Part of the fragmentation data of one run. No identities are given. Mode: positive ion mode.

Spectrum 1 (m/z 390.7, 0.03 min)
++++ (> 60 %): 148.9 / 278.7 | +++ (25–60 %): 166.7 | ++ (5–25 %): 260.4 | + (≤ 5 %): 112.2 / 277.9

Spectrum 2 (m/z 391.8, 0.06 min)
++++ (> 60 %): 148.9 / 278.6 | +++ (25–60 %): 166.7 / 260.4 | + (≤ 5 %): 112.5 / 277.7

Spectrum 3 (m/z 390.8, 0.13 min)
++++ (> 60 %): 148.9 | +++ (25–60 %): 166.7 / 278.6 | ++ (5–25 %): 260.4 | + (≤ 5 %): 112.5 / 166.0

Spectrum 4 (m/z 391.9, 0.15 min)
++++ (> 60 %): 148.9 / 278.6 | +++ (25–60 %): 166.6 / 260.3 | + (≤ 5 %): 112.6 / 149.7 / 258.3

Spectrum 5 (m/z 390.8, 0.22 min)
++++ (> 60 %): 148.9 / 278.6 | +++ (25–60 %): 166.7 | ++ (5–25 %): 259.9 / 260.5 | + (≤ 5 %): 278.0

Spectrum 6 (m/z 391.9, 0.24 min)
++++ (> 60 %): 148.9 / 278.7 | +++ (25–60 %): 166.7 | ++ (5–25 %): 259.6 / 260.4 | + (≤ 5 %): 112.6 / 150.0

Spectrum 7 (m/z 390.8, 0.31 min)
++++ (> 60 %): 148.9 / 278.7 | +++ (25–60 %): 166.6 | ++ (5–25 %): 259.8 / 260.5 | + (≤ 5 %): 112.5 / 278.0

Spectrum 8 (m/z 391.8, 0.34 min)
++++ (> 60 %): 148.9 / 278.6 | +++ (25–60 %): 166.7 / 260.2 | + (≤ 5 %): 150.0 / 277.7

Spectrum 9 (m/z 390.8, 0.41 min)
++++ (> 60 %): 148.9 / 278.6 | +++ (25–60 %): 166.7 | ++ (5–25 %): 259.9 | + (≤ 5 %): 112.6 / 149.5 / 166.0 / 260.6

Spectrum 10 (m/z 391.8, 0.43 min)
++++ (> 60 %): 148.9 / 278.6 | +++ (25–60 %): 166.7 | ++ (5–25 %): 260.3 | + (≤ 5 %): 112.3 / 258.3 / 279.7

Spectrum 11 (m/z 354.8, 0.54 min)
++++ (> 60 %): 284.5 | ++ (5–25 %): 266.8 / 268.8 / 354.7 | + (≤ 5 %): 194.8

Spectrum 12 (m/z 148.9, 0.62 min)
++++ (> 60 %): 148.8 | ++ (5–25 %): 58.7 / 92.6 / 106.8 / 120.8 / 130.8 | + (≤ 5 %): 104.8 / 130.1

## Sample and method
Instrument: LCQ Advantage
Treatment: untreated
Run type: medium control
Project: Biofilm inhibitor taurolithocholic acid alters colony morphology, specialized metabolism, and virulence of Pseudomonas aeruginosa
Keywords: Bile acids, biofilms, taurolithocholic acid
